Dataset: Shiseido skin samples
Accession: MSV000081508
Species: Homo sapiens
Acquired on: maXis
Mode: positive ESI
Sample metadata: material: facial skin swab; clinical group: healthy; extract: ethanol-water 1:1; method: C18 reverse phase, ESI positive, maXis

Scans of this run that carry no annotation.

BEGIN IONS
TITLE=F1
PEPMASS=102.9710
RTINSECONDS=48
84.9595 100
102.9710 54
90.5278 8
97.2959 4
97.0270 4
END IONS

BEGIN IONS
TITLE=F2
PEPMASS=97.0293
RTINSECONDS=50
97.0078 100
END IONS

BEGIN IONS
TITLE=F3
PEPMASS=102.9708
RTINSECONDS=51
84.9630 100
102.9704 24
END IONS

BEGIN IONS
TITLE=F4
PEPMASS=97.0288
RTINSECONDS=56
78.9938 100
END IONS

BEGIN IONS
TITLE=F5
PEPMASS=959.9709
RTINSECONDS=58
959.9680 100
958.0091 44
693.9581 38
453.9561 37
507.4899 34
110.0792 32
824.6733 31
850.7056 31
799.6757 30
798.0352 25
950.5201 23
564.9301 19
668.8220 19
784.7126 18
437.7403 6
558.7662 4
END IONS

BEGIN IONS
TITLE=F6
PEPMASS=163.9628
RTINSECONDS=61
133.9797 100
142.9837 91
115.0045 57
125.9761 49
153.0203 44
151.9912 40
84.9608 39
154.9839 36
146.9835 35
145.9942 34
152.9852 31
128.9920 29
137.8399 24
96.9915 6
END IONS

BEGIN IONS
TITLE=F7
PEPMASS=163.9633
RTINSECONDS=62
133.9828 100
143.9825 38
142.9831 37
137.0343 29
154.9588 28
145.9681 28
149.0301 26
135.0299 26
154.0765 23
144.9962 18
END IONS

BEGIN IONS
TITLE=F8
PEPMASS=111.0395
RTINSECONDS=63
97.0293 100
100.0315 70
79.0212 42
108.0186 35
88.0324 27
END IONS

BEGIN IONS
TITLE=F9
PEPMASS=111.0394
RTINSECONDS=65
88.0227 100
97.0304 87
89.0230 68
77.9962 58
111.0414 37
99.8920 7
END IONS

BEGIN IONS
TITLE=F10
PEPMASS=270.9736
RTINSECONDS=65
234.9540 100
252.9607 63
198.9290 41
253.9641 24
199.9272 15
194.9120 12
221.9249 11
243.0575 11
248.9465 11
234.0060 11
235.9592 11
205.9124 11
236.9487 11
226.9139 10
180.9217 10
157.0794 10
216.9344 10
245.9444 10
201.0072 9
193.0029 9
243.9163 9
255.0643 9
254.9302 8
223.9254 8
253.1187 7
251.9068 7
269.1696 7
140.9614 6
END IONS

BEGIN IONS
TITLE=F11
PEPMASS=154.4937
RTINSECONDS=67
113.9666 100
132.0465 63
133.9781 58
125.0018 49
142.9845 45
131.9714 39
135.0222 32
114.0578 27
END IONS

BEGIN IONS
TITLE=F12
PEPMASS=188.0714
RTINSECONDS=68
188.0677 100
146.0617 62
170.9658 22
170.0636 21
154.9579 20
152.9576 17
125.9846 16
144.0836 15
162.0087 15
134.9462 15
171.0169 10
143.9920 10
175.8499 8
END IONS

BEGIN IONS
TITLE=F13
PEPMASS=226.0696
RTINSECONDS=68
226.0681 100
207.9866 19
192.9424 15
191.9423 15
184.9706 13
181.0744 12
211.9187 11
188.9733 10
166.9335 8
209.9552 4
174.9851 3
206.2596 3
198.1539 3
END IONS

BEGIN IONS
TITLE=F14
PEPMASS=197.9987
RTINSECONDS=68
174.9839 100
192.9618 48
180.9592 48
198.0009 47
84.9578 46
103.0524 40
111.0423 32
156.9590 29
194.9887 28
178.9798 25
194.9016 23
END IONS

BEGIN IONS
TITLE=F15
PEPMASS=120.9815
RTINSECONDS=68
84.9595 100
102.9695 62
120.9807 15
88.0276 6
END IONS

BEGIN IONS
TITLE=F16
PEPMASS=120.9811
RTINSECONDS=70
84.9599 100
102.9693 72
120.9810 44
END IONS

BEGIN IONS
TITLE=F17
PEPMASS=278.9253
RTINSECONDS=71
269.9171 100
212.9224 73
230.9305 47
224.0454 46
241.0489 33
206.0386 31
233.8936 31
242.9022 31
260.9194 30
194.9418 29
216.8836 29
275.9116 27
194.9038 27
181.0384 24
185.9062 24
266.9830 24
200.9497 22
249.0954 22
236.9436 22
117.0743 22
250.0614 22
183.0373 21
261.9963 21
214.9143 21
215.0562 21
222.1874 20
235.9566 20
233.0713 19
END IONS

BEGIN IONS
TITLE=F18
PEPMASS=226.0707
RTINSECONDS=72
226.0735 100
170.0485 13
200.9465 12
117.0914 11
217.9380 11
188.9713 10
154.0485 9
201.9642 9
108.0412 9
96.0792 7
175.0777 6
189.9924 6
191.9416 5
205.9402 1
END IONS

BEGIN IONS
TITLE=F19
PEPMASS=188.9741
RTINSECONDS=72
188.9738 100
170.9588 82
162.0055 53
146.0588 37
134.9436 28
143.9969 21
125.9880 19
118.0622 19
183.0614 12
126.0185 6
END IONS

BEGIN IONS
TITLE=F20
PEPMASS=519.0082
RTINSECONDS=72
507.4930 100
498.4903 68
499.5164 48
424.5001 36
480.4896 36
293.8678 32
499.2574 32
376.4099 30
453.7833 26
470.8439 26
408.8060 26
417.2688 26
442.1979 26
447.8564 25
339.9379 23
342.3098 23
399.8534 23
390.8788 23
492.8239 21
424.8260 20
243.8631 19
249.9038 17
481.1483 16
250.9077 16
450.0891 12
454.7661 11
448.8764 7
447.4718 5
END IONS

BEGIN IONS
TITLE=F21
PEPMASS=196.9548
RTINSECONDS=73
174.9844 100
177.9798 36
156.9731 29
192.9819 27
194.9138 22
184.9652 20
180.9492 16
157.0345 14
END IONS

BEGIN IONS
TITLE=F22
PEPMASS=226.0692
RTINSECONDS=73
226.0684 100
184.9683 33
209.0713 12
209.9497 12
161.0073 11
207.9768 11
165.9218 10
185.9693 10
139.1140 9
181.9557 7
210.1058 4
END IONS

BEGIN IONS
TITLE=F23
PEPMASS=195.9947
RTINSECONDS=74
176.9808 100
158.9691 31
164.0543 11
195.9966 10
166.9163 8
89.0592 7
174.9900 6
160.9420 5
194.0460 5
192.9971 3
178.9810 2
177.0465 2
120.1530 1
164.9500 1
END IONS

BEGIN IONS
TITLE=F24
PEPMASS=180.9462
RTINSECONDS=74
177.9746 100
159.9669 77
160.0621 64
172.9603 55
119.9952 44
125.9865 44
176.9785 43
162.0065 41
165.0018 41
141.1736 10
END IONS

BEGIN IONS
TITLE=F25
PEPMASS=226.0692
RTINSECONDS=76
226.0708 100
184.0922 26
184.9684 24
191.0932 21
182.0814 20
170.0488 16
178.9816 14
185.9630 14
198.9640 14
209.2481 11
202.9489 9
207.0615 7
END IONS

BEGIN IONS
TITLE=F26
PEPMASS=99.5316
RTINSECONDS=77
88.0226 100
97.0295 73
98.0244 46
91.0321 19
97.0988 8
80.0023 7
END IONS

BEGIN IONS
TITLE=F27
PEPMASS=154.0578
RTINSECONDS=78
154.0588 100
141.0540 24
134.9898 23
142.9815 22
138.0909 20
117.9344 17
74.9537 13
124.9975 11
106.9918 3
END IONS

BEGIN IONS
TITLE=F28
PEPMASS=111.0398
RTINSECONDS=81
91.0287 100
88.0227 83
97.0283 81
100.0320 81
92.9505 61
100.9441 56
END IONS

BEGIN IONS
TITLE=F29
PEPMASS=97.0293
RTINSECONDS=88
78.9962 100
END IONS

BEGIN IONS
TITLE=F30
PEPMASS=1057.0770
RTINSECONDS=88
943.9890 100
136.0721 19
945.0055 16
944.2941 7
858.7179 7
211.0972 5
154.0845 5
944.5803 5
897.6842 4
860.5589 4
934.9624 4
943.8804 3
946.0026 3
917.2156 3
896.8044 3
931.2662 2
897.9833 2
944.1737 2
444.4861 2
948.9177 1
END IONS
